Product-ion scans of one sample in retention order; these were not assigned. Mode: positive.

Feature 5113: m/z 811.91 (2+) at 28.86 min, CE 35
308.23 | 33; 657.57 | 30; 666.29 | 114;
667.07 | 93; 680.60 | 609; 681.42 | 166;
722.71 | 78; 723.42 | 173; 727.41 | 28;
728.47 | 89; 736.80 | 552; 737.61 | 999;
788.93 | 264; 794.12 | 94; 802.52 | 32;
1066.30 | 85; 1067.36 | 69; 1164.48 | 82;
1165.50 | 108; 1166.46 | 181; 1222.57 | 58;
1223.55 | 79

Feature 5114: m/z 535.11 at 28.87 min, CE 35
345.13 | 37; 359.03 | 999

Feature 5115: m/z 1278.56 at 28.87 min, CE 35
415.06 | 603; 1102.04 | 999; 1150.24 | 455

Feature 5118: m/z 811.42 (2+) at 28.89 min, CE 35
308.23 | 35; 666.38 | 170; 680.19 | 533;
681.01 | 180; 722.74 | 175; 723.42 | 44;
727.82 | 44; 736.76 | 999; 737.42 | 309;
788.32 | 167; 789.00 | 67; 793.42 | 86;
794.39 | 43; 802.10 | 47; 995.40 | 54;
1065.47 | 41; 1066.51 | 61; 1164.39 | 81;
1165.51 | 188; 1166.51 | 58; 1221.67 | 44;
1222.61 | 65

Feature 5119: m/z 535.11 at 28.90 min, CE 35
345.17 | 35; 359.09 | 999

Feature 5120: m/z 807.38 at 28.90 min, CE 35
310.21 | 43; 316.46 | 96; 425.19 | 416;
435.47 | 193; 437.17 | 40; 439.34 | 90;
468.18 | 158; 477.24 | 87; 529.59 | 73;
574.80 | 50; 626.48 | 144; 627.16 | 474;
635.34 | 171; 685.00 | 54; 708.89 | 202;
753.72 | 80; 756.27 | 67; 760.42 | 47;
763.39 | 45; 775.42 | 154; 778.91 | 149;
789.25 | 999

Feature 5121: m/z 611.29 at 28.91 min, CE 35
195.09 | 134; 196.23 | 82; 236.27 | 60;
237.32 | 47; 365.29 | 48; 366.19 | 128;
367.25 | 64; 369.23 | 86; 370.36 | 41;
397.22 | 359; 398.25 | 644; 399.33 | 768;
436.29 | 57; 437.08 | 63; 438.08 | 130;
448.26 | 221; 449.22 | 695; 450.21 | 999;
578.46 | 60; 579.34 | 303; 593.21 | 46;
594.40 | 63

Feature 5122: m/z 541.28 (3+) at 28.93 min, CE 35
456.29 | 26; 481.80 | 27; 489.33 | 23;
491.24 | 186; 497.83 | 71; 509.63 | 155;
525.63 | 99; 582.91 | 43; 626.32 | 22;
679.98 | 112; 736.28 | 999; 736.91 | 780;
1065.54 | 21

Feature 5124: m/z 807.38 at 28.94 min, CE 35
261.24 | 116; 309.39 | 159; 362.02 | 125;
423.21 | 97; 435.56 | 206; 437.32 | 999;
477.25 | 380; 520.29 | 102; 593.98 | 160;
627.02 | 222; 644.42 | 242; 645.24 | 239;
649.11 | 718; 673.17 | 248; 685.62 | 137;
728.55 | 187; 743.62 | 403; 744.55 | 453;
757.42 | 171; 761.49 | 422; 763.27 | 120;
790.52 | 188

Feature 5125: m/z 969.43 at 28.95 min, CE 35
326.11 | 102; 441.70 | 51; 453.34 | 199;
649.63 | 46; 713.26 | 337; 742.16 | 46;
760.31 | 400; 783.18 | 240; 791.36 | 836;
807.13 | 153; 810.61 | 534; 883.02 | 138;
893.22 | 155; 896.47 | 392; 912.18 | 530;
915.16 | 999; 941.18 | 112

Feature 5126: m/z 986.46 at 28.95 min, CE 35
379.05 | 115; 389.51 | 131; 407.32 | 471;
425.17 | 279; 435.32 | 999; 453.30 | 639;
455.36 | 33; 667.15 | 338; 672.44 | 74;
698.32 | 234; 725.30 | 87; 731.34 | 106;
742.96 | 376; 756.35 | 941; 771.55 | 266;
789.48 | 80; 932.34 | 902; 936.34 | 194;
952.07 | 101; 959.71 | 992

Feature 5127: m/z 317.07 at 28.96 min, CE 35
153.09 | 125; 165.19 | 44; 302.06 | 999;
303.13 | 85

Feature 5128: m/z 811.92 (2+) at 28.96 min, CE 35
665.97 | 40; 666.69 | 102; 680.24 | 235;
680.99 | 325; 723.16 | 98; 728.83 | 27;
737.17 | 999; 738.07 | 148; 788.98 | 198;
793.79 | 79; 794.57 | 55; 802.61 | 25;
995.39 | 28; 1065.71 | 25; 1066.57 | 48;
1067.61 | 29; 1164.79 | 66; 1165.55 | 77;
1166.47 | 136; 1167.52 | 32; 1222.52 | 43;
1223.52 | 59

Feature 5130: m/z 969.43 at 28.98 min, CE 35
563.35 | 166; 619.50 | 646; 687.24 | 280;
734.11 | 999; 826.74 | 750; 834.97 | 557;
859.65 | 141; 865.05 | 241; 895.18 | 786;
922.84 | 249; 940.44 | 97; 951.41 | 503;
952.20 | 180

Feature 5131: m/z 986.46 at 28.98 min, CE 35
307.33 | 171; 309.29 | 182; 355.24 | 189;
389.09 | 114; 407.48 | 751; 425.12 | 109;
427.51 | 176; 434.79 | 733; 435.55 | 436;
453.39 | 999; 470.33 | 111; 480.05 | 165;
583.23 | 152; 620.56 | 146; 648.30 | 306;
686.98 | 98; 708.09 | 171; 743.27 | 239;
761.24 | 302; 781.23 | 448; 827.66 | 219;
838.88 | 159

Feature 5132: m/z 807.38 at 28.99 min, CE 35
391.62 | 127; 407.29 | 254; 425.42 | 69;
436.64 | 379; 454.25 | 75; 463.56 | 162;
477.21 | 98; 506.34 | 89; 638.75 | 416;
648.50 | 420; 702.36 | 110; 713.45 | 101;
742.85 | 393; 744.63 | 536; 747.79 | 78;
748.52 | 213; 754.83 | 399; 761.64 | 93;
763.32 | 694; 771.21 | 647; 774.98 | 169;
789.08 | 999

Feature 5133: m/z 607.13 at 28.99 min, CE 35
359.13 | 999; 395.21 | 98

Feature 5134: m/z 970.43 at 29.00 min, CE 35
274.16 | 999; 289.43 | 244; 321.01 | 304

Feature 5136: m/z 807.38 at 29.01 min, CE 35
241.68 | 183; 295.02 | 280; 343.54 | 144;
401.24 | 134; 406.39 | 145; 471.11 | 187;
477.08 | 240; 601.28 | 436; 627.11 | 282;
630.82 | 310; 645.12 | 999; 672.50 | 200;
694.55 | 186; 697.67 | 272; 698.99 | 496;
731.26 | 360; 742.88 | 358; 761.34 | 477;
775.17 | 149; 789.42 | 440; 790.12 | 382;
791.32 | 125

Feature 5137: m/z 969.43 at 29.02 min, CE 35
392.06 | 417; 486.98 | 224; 680.60 | 78;
724.26 | 362; 864.50 | 660; 908.81 | 452;
924.68 | 706; 941.13 | 999; 950.88 | 202

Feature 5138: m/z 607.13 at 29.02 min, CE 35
359.12 | 999; 395.36 | 98

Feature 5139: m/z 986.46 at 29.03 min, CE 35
295.47 | 135; 389.49 | 181; 407.49 | 903;
425.29 | 350; 435.28 | 557; 453.31 | 329;
468.30 | 312; 551.35 | 122; 633.68 | 350;
648.80 | 140; 684.65 | 272; 692.04 | 405;
713.23 | 176; 743.38 | 999; 744.94 | 94;
760.82 | 92; 771.28 | 136; 824.16 | 171;
839.55 | 280; 923.20 | 182; 960.58 | 184;
966.95 | 631

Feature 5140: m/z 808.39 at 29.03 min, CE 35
492.20 | 210; 605.13 | 256; 619.75 | 251;
624.64 | 196; 635.12 | 253; 663.66 | 773;
676.63 | 264; 680.21 | 218; 697.08 | 418;
725.76 | 298; 727.79 | 273; 733.69 | 429;
742.12 | 209; 742.78 | 277; 759.90 | 999;
762.89 | 217; 763.78 | 470; 767.20 | 379;
780.15 | 523; 788.56 | 388; 790.12 | 300;
791.38 | 594

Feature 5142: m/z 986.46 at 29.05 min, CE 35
293.37 | 41; 379.72 | 142; 406.88 | 102;
407.49 | 129; 425.11 | 158; 435.31 | 431;
452.96 | 514; 453.58 | 179; 471.15 | 163;
612.99 | 720; 667.27 | 498; 743.43 | 206;
789.20 | 168; 829.98 | 483; 860.79 | 294;
879.18 | 999; 968.91 | 36

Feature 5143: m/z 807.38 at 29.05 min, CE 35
255.65 | 544; 366.34 | 400; 435.42 | 810;
437.43 | 263; 477.01 | 186; 504.45 | 493;
597.20 | 180; 627.28 | 620; 631.32 | 276;
641.19 | 157; 644.96 | 707; 685.46 | 359;
687.51 | 425; 695.58 | 254; 713.22 | 269;
739.93 | 481; 761.39 | 941; 770.80 | 473;
776.08 | 999; 779.66 | 439; 789.28 | 784;
790.47 | 309

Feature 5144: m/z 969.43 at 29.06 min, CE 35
440.23 | 607; 511.27 | 737; 515.62 | 449;
702.43 | 130; 773.52 | 332; 815.64 | 216;
820.63 | 999; 865.41 | 220; 887.49 | 683;
897.96 | 415; 919.30 | 714

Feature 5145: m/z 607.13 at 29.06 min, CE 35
344.11 | 21; 359.08 | 999; 363.19 | 20;
395.18 | 210

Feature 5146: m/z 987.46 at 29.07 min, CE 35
407.20 | 333; 426.26 | 198; 436.40 | 827;
453.41 | 763; 454.37 | 999; 470.49 | 405;
576.13 | 458; 578.19 | 579; 663.43 | 504;
732.08 | 664; 744.05 | 216; 823.65 | 402;
824.92 | 873; 914.17 | 126; 951.29 | 486;
969.29 | 423

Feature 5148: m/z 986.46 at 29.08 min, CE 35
389.27 | 816; 406.73 | 149; 419.03 | 175;
425.73 | 410; 435.18 | 499; 453.19 | 332;
470.75 | 375; 662.47 | 175; 664.16 | 223;
669.21 | 323; 717.51 | 239; 743.27 | 999;
752.60 | 809; 761.39 | 182; 776.44 | 260;
788.75 | 322; 806.00 | 793; 824.05 | 214;
969.78 | 85

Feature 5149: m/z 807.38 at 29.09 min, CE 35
312.63 | 318; 313.70 | 167; 341.34 | 210;
437.15 | 240; 452.88 | 488; 575.09 | 179;
585.31 | 310; 595.59 | 175; 631.12 | 445;
649.51 | 312; 701.02 | 281; 731.61 | 184;
735.90 | 152; 743.36 | 519; 747.13 | 170;
769.27 | 654; 771.41 | 183; 773.94 | 999;
775.12 | 262; 777.18 | 262; 779.53 | 249;
783.32 | 256

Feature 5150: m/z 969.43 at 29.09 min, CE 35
413.28 | 45; 420.97 | 195; 472.49 | 793;
573.00 | 46; 626.55 | 540; 645.11 | 74;
648.50 | 40; 705.09 | 68; 738.34 | 751;
792.50 | 218; 829.53 | 999; 921.58 | 269;
950.50 | 62

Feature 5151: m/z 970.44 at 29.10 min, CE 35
341.23 | 481; 685.18 | 999; 686.45 | 161;
790.55 | 770; 794.42 | 285; 952.62 | 429

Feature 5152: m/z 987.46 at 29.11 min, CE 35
426.26 | 75; 436.55 | 273; 454.19 | 451;
666.90 | 327; 678.12 | 232; 685.38 | 485;
744.73 | 92; 908.94 | 999; 941.14 | 476;
943.30 | 79; 949.60 | 244; 970.14 | 739

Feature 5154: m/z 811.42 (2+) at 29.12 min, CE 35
308.26 | 33; 666.39 | 203; 680.20 | 491;
680.89 | 184; 722.80 | 145; 723.45 | 58;
727.71 | 49; 728.47 | 65; 736.77 | 999;
737.44 | 275; 788.31 | 152; 789.00 | 80;
793.59 | 90; 995.39 | 40; 1065.45 | 37;
1066.49 | 78; 1164.51 | 103; 1165.57 | 182;
1166.51 | 65; 1221.66 | 52; 1222.54 | 70

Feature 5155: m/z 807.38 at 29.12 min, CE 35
267.42 | 140; 315.64 | 418; 349.29 | 196;
401.21 | 530; 437.76 | 360; 453.18 | 369;
477.50 | 244; 545.57 | 714; 594.08 | 759;
627.13 | 829; 630.48 | 646; 648.37 | 507;
735.34 | 277; 738.67 | 225; 742.13 | 472;
747.31 | 670; 748.44 | 484; 767.83 | 911;
779.47 | 383; 781.42 | 727; 788.91 | 999;
789.80 | 403

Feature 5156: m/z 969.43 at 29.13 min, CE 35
786.74 | 237; 887.46 | 999; 893.15 | 307;
895.37 | 572; 921.80 | 220; 951.36 | 214

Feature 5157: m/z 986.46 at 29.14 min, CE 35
407.41 | 221; 435.35 | 999; 453.32 | 849;
555.32 | 410; 615.42 | 321; 727.25 | 124;
824.60 | 205; 829.60 | 674; 830.31 | 614;
930.25 | 508; 932.14 | 788

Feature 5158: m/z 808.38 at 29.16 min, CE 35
521.44 | 56; 541.75 | 53; 549.64 | 61;
563.13 | 42; 603.86 | 57; 611.48 | 114;
628.62 | 123; 676.40 | 136; 677.99 | 39;
680.53 | 116; 685.66 | 256; 728.48 | 118;
732.90 | 102; 741.59 | 111; 742.47 | 253;
755.39 | 59; 759.95 | 999; 760.90 | 66;
768.05 | 134; 780.35 | 374; 790.17 | 514;
791.39 | 260

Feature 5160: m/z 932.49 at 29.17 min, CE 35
386.08 | 120; 471.22 | 213; 472.33 | 174;
738.08 | 204; 747.32 | 102; 777.29 | 173;
784.36 | 108; 787.79 | 105; 799.57 | 449;
804.44 | 337; 819.63 | 168; 823.57 | 126;
827.62 | 428; 832.19 | 307; 837.01 | 360;
842.27 | 134; 845.60 | 197; 860.00 | 279;
874.81 | 163; 879.61 | 219; 898.21 | 296;
898.86 | 999

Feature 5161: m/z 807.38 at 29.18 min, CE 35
341.20 | 511; 393.07 | 300; 437.58 | 603;
442.30 | 205; 471.45 | 881; 510.22 | 386;
519.22 | 999; 563.65 | 236; 608.42 | 168;
612.49 | 263; 620.84 | 231; 630.96 | 519;
645.06 | 928; 667.35 | 450; 711.54 | 363;
712.32 | 622; 747.34 | 459; 760.30 | 417;
775.25 | 319; 777.49 | 362; 789.03 | 363;
789.76 | 355

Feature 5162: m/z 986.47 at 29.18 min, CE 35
319.74 | 113; 381.54 | 197; 407.38 | 166;
435.34 | 258; 453.53 | 131; 482.98 | 134;
514.59 | 452; 730.54 | 460; 743.22 | 456;
761.11 | 187; 806.71 | 176; 830.46 | 458;
877.10 | 999; 895.83 | 904; 905.16 | 108;
912.24 | 281

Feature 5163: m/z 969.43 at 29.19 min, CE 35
310.18 | 226; 684.27 | 91; 825.72 | 208;
863.84 | 999; 869.23 | 566; 918.56 | 534;
949.12 | 642; 950.88 | 208; 952.50 | 98

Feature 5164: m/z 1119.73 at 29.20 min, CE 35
897.79 | 528; 939.46 | 583; 1043.28 | 999

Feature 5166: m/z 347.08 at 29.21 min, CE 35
332.07 | 999

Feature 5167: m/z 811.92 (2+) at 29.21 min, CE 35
665.98 | 30; 666.82 | 141; 680.17 | 202;
680.83 | 339; 681.52 | 59; 722.82 | 61;
723.51 | 113; 728.42 | 75; 737.13 | 999;
737.95 | 215; 788.95 | 224; 793.46 | 29;
794.11 | 81; 802.66 | 30; 1066.52 | 25;
1067.57 | 45; 1164.54 | 42; 1165.52 | 90;
1166.51 | 156; 1167.54 | 34; 1222.51 | 37;
1223.52 | 63

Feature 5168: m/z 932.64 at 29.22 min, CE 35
489.17 | 83; 714.29 | 75; 747.32 | 103;
757.12 | 76; 767.16 | 148; 779.52 | 76;
790.84 | 76; 799.72 | 121; 828.25 | 147;
837.70 | 176; 842.64 | 84; 852.62 | 86;
860.15 | 221; 860.79 | 115; 865.95 | 77;
880.83 | 117; 884.47 | 76; 889.20 | 75;
898.96 | 999; 900.04 | 136; 911.99 | 77;
917.82 | 144

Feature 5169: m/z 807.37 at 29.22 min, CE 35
329.01 | 77; 333.05 | 181; 335.43 | 118;
391.51 | 105; 437.65 | 221; 453.45 | 60;
464.16 | 24; 483.46 | 285; 504.03 | 178;
546.52 | 48; 627.10 | 302; 631.24 | 538;
685.25 | 999; 722.71 | 141; 743.45 | 94;
747.54 | 98; 748.40 | 91; 763.51 | 92;
771.02 | 301; 774.96 | 101; 779.06 | 67;
789.35 | 537

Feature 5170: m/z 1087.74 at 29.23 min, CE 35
556.26 | 344; 661.58 | 273; 751.36 | 265;
753.12 | 275; 788.24 | 540; 803.60 | 265;
818.80 | 296; 851.71 | 670; 855.39 | 556;
860.96 | 403; 889.14 | 486; 898.32 | 975;
899.12 | 333; 918.05 | 999; 955.77 | 399;
957.76 | 816; 974.32 | 262; 1019.27 | 514;
1028.99 | 492; 1052.46 | 283; 1053.60 | 317;
1070.92 | 601

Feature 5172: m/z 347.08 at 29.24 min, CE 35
332.03 | 999; 333.10 | 22

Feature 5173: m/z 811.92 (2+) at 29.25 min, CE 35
666.04 | 79; 667.05 | 166; 680.14 | 193;
680.91 | 419; 723.19 | 177; 723.91 | 46;
728.42 | 43; 736.61 | 360; 737.42 | 999;
788.78 | 152; 789.44 | 82; 794.05 | 115;
794.90 | 39; 996.50 | 31; 1066.52 | 64;
1067.48 | 58; 1164.53 | 47; 1165.49 | 118;
1166.47 | 158; 1167.64 | 34; 1222.62 | 60;
1223.53 | 81

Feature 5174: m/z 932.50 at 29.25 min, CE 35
553.22 | 195; 560.31 | 163; 648.46 | 152;
714.46 | 302; 757.89 | 227; 759.57 | 176;
766.76 | 227; 790.02 | 309; 799.24 | 251;
827.99 | 860; 837.47 | 197; 846.42 | 197;
860.70 | 617; 861.40 | 230; 862.92 | 436;
878.20 | 271; 884.50 | 353; 893.12 | 232;
896.85 | 659; 898.26 | 999; 910.55 | 234;
911.81 | 565

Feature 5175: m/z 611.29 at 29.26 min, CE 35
195.07 | 132; 196.19 | 77; 236.22 | 42;
237.13 | 43; 365.18 | 59; 366.29 | 90;
367.25 | 89; 368.21 | 41; 369.25 | 73;
370.25 | 72; 397.28 | 403; 398.19 | 519;
399.26 | 775; 436.15 | 52; 437.08 | 110;
438.15 | 151; 448.33 | 248; 449.22 | 723;
450.16 | 999; 578.55 | 80; 579.25 | 350;
593.04 | 58

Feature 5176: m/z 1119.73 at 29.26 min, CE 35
712.25 | 222; 1039.81 | 536; 1045.14 | 999;
1101.47 | 359

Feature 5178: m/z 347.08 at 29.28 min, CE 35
332.08 | 999; 333.11 | 24

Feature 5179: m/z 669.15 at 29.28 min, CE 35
230.12 | 26; 269.10 | 50; 305.07 | 21;
314.19 | 30; 323.05 | 112; 331.06 | 36;
332.16 | 32; 347.09 | 999

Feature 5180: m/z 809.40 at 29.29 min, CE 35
379.88 | 141; 396.23 | 92; 473.32 | 74;
527.34 | 80; 583.24 | 86; 663.16 | 73;
680.39 | 120; 681.39 | 96; 691.43 | 169;
696.75 | 189; 697.59 | 125; 713.44 | 113;
735.22 | 167; 759.66 | 85; 760.26 | 281;
766.38 | 77; 773.28 | 97; 780.25 | 999;
781.33 | 441; 790.35 | 175; 791.35 | 640;
798.82 | 82

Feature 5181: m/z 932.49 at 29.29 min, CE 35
469.10 | 151; 738.08 | 166; 747.96 | 153;
760.14 | 263; 766.46 | 163; 799.54 | 233;
813.78 | 374; 827.75 | 256; 830.43 | 165;
837.47 | 294; 846.71 | 254; 851.99 | 455;
854.87 | 418; 861.37 | 855; 862.07 | 119;
865.64 | 205; 874.10 | 137; 880.23 | 187;
892.22 | 137; 896.39 | 161; 898.80 | 999;
914.54 | 167

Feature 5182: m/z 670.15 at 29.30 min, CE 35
231.15 | 23; 241.20 | 28; 242.16 | 21;
259.27 | 24; 269.12 | 48; 270.13 | 61;
287.05 | 23; 306.17 | 24; 314.06 | 41;
315.02 | 38; 323.03 | 118; 324.02 | 124;
331.17 | 40; 332.07 | 73; 333.11 | 25;
347.09 | 919; 348.17 | 999

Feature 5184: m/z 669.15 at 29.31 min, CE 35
230.13 | 33; 269.19 | 45; 305.11 | 25;
314.17 | 34; 323.08 | 125; 331.05 | 38;
332.19 | 31; 347.08 | 999

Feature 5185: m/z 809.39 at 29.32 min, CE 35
380.16 | 79; 396.14 | 63; 481.57 | 93;
536.03 | 45; 633.41 | 45; 636.00 | 69;
663.59 | 46; 664.74 | 78; 678.72 | 62;
679.36 | 84; 680.38 | 449; 681.35 | 142;
697.28 | 67; 715.88 | 53; 760.81 | 55;
764.64 | 134; 773.15 | 74; 780.42 | 999;
781.52 | 371; 790.39 | 165; 791.30 | 146;
792.34 | 75

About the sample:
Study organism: Spinacia oleracea
Mass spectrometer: LTQ-FT (Thermo Fisher Scientific)
Run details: organism: Spinacia oleracea; tissue: leaf; cultivar: Wasesaradaakari
Dataset: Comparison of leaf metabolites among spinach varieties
